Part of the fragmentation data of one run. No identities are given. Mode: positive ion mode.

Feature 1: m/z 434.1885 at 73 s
vs (>60%) at m/z 137.045.
s (25-60%) at m/z 434.191.
m (5-25%) at m/z 201.070 169.096 138.048 86.061 392.184 173.090 323.161 174.095 416.175 231.135 374.161 344.186.

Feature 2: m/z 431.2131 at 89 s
vs (>60%) at m/z 137.046.
s (25-60%) at m/z 231.134.
m (5-25%) at m/z 169.098 201.071 136.062 86.060 173.091 392.181 323.156 138.049 344.182 289.172 306.125.
w (<5%) at m/z 347.162.

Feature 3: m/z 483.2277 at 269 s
vs (>60%) at m/z 180.103.
m (5-25%) at m/z 156.077 110.072 181.106 120.083 86.096 438.295 480.268 436.284 481.276.
w (<5%) at m/z 130.067 129.105 206.118 136.075.

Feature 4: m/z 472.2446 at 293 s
vs (>60%) at m/z 180.103.
m (5-25%) at m/z 347.161 168.065 303.172 181.106 469.300 348.168 86.098.
w (<5%) at m/z 470.299 124.074 120.082 470.248 304.172 199.178.

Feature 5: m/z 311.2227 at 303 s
vs (>60%) at m/z 263.083.
m (5-25%) at m/z 264.086 206.084 281.095 235.088 309.086 221.070 207.089 282.096 234.077 192.062.
w (<5%) at m/z 164.108 266.221 107.087.

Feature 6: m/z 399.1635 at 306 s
vs (>60%) at m/z 399.162.
m (5-25%) at m/z 299.112 397.255 213.076.
w (<5%) at m/z 209.079 101.061 86.098 270.055 300.112 253.198 295.114 147.117 397.189 159.115.

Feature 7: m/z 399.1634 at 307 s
vs (>60%) at m/z 399.164.
m (5-25%) at m/z 299.111 101.059 397.246 209.080.
w (<5%) at m/z 396.272 180.102 86.095 110.073 95.085 108.087 213.074.

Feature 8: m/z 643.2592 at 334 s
vs (>60%) at m/z 643.259.
s (25-60%) at m/z 180.103.
m (5-25%) at m/z 355.261 305.185 356.272 641.255 471.183 609.335.
w (<5%) at m/z 181.109 466.273 432.215 315.136 640.308.

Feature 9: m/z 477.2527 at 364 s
vs (>60%) at m/z 449.258.
s (25-60%) at m/z 431.248 450.260.
m (5-25%) at m/z 432.251 413.234 451.265.
w (<5%) at m/z 475.343 467.270 414.239 468.273.

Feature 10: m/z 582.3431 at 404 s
vs (>60%) at m/z 146.060 192.065 355.264 174.055.
m (5-25%) at m/z 356.267 193.069 147.063 175.057.
w (<5%) at m/z 515.301 213.161 579.355 357.271 245.154 561.313.

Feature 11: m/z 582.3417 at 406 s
vs (>60%) at m/z 146.060 192.066 355.264.
s (25-60%) at m/z 174.056.
m (5-25%) at m/z 356.269 147.062 175.058 245.157 193.068 213.161 561.321.
w (<5%) at m/z 337.254 161.132 247.169.

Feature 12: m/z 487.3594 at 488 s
vs (>60%) at m/z 487.361.
w (<5%) at m/z 487.274.

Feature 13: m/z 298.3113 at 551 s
vs (>60%) at m/z 298.313.
s (25-60%) at m/z 256.265.
m (5-25%) at m/z 257.266 184.888 84.081.

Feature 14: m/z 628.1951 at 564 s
vs (>60%) at m/z 355.070.
s (25-60%) at m/z 223.064 299.062 285.010 356.071 371.104.
m (5-25%) at m/z 359.029 225.044 357.068 300.063 224.065 372.100 281.049 429.092.

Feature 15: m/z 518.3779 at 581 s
vs (>60%) at m/z 361.193.
s (25-60%) at m/z 417.253 362.198.
m (5-25%) at m/z 305.132 473.319 418.260 474.319 515.358 516.367 249.071.
w (<5%) at m/z 363.202.

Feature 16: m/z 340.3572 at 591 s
vs (>60%) at m/z 340.358.
m (5-25%) at m/z 88.076.

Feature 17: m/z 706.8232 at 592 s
vs (>60%) at m/z 706.820.
m (5-25%) at m/z 563.375 525.353 447.294 621.421 438.290 117.092 409.271 679.458 389.248 505.332 525.850 357.070 496.331.

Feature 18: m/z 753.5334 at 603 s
vs (>60%) at m/z 117.091.
s (25-60%) at m/z 496.330 737.502 115.077 99.080 175.131 453.298 505.335 447.291 679.460 233.174.
m (5-25%) at m/z 477.309 438.291 395.766.

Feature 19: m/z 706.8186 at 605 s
vs (>60%) at m/z 706.820.
m (5-25%) at m/z 409.270 467.311 563.379 438.292 621.418 380.249 447.292 679.462 389.246 186.127 496.328 505.333 117.091.

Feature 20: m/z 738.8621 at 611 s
vs (>60%) at m/z 175.136 496.333 157.122 447.294 735.478 491.320 117.091 576.388 431.287.
s (25-60%) at m/z 373.236 679.456 723.491 621.415 460.304.

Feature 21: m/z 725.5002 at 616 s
vs (>60%) at m/z 725.497.
m (5-25%) at m/z 563.380 447.295 117.090 409.271 679.467 621.416 438.291 389.253 175.134 525.351 186.124 115.076 137.104.

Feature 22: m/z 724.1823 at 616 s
vs (>60%) at m/z 389.254 117.091 721.490 233.173 447.289 720.828.
s (25-60%) at m/z 721.164 496.334 157.123 621.417 679.453 505.341 563.378 291.214.

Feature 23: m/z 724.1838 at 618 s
vs (>60%) at m/z 467.311 233.173 389.254 505.336 175.133 438.284 621.420 115.075 721.496 117.091 679.458.
s (25-60%) at m/z 157.123 563.375 554.371.

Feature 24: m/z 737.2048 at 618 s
vs (>60%) at m/z 117.090.
s (25-60%) at m/z 563.382 175.134 233.176 431.279 460.305 186.124 496.337 87.044 438.289 679.465 115.074 723.493 735.472.

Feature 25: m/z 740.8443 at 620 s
vs (>60%) at m/z 740.843.
s (25-60%) at m/z 737.504.
m (5-25%) at m/z 117.091 380.250 489.323 431.285 438.290 460.302 447.291 157.121 505.341 402.259 389.250 607.401.

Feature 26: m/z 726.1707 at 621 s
vs (>60%) at m/z 726.169.
s (25-60%) at m/z 117.091 175.134 447.292 438.793 438.289 467.309 679.457 505.333 409.267 389.252 563.374 554.369.
m (5-25%) at m/z 409.769.

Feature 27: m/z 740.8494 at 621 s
vs (>60%) at m/z 740.842.
m (5-25%) at m/z 737.495 117.090 738.507 431.281 496.332 723.490 467.314 447.296 409.273 186.126 375.238 99.080 489.323.

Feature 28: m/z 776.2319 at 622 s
vs (>60%) at m/z 355.070.
s (25-60%) at m/z 299.063 359.028 223.064 356.071 371.102 285.010.
m (5-25%) at m/z 357.069 429.088 360.026 372.103 167.056 300.066 225.044.

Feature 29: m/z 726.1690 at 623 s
vs (>60%) at m/z 726.171.
s (25-60%) at m/z 438.287.
m (5-25%) at m/z 679.458 117.091 496.332 505.334 467.311 447.297 621.418 175.132 525.351 563.380 313.201 389.252.

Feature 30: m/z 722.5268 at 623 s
vs (>60%) at m/z 117.091 505.337 389.251.
s (25-60%) at m/z 447.290 621.422 175.133 380.247 438.293 496.334 409.268 496.833 186.126 563.377 467.311.

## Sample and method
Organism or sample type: Rattus norvegicus
Mass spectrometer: impact
Material: cecal content
Method: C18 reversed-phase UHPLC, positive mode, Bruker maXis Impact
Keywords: GNPS, Metabolomics
Accession: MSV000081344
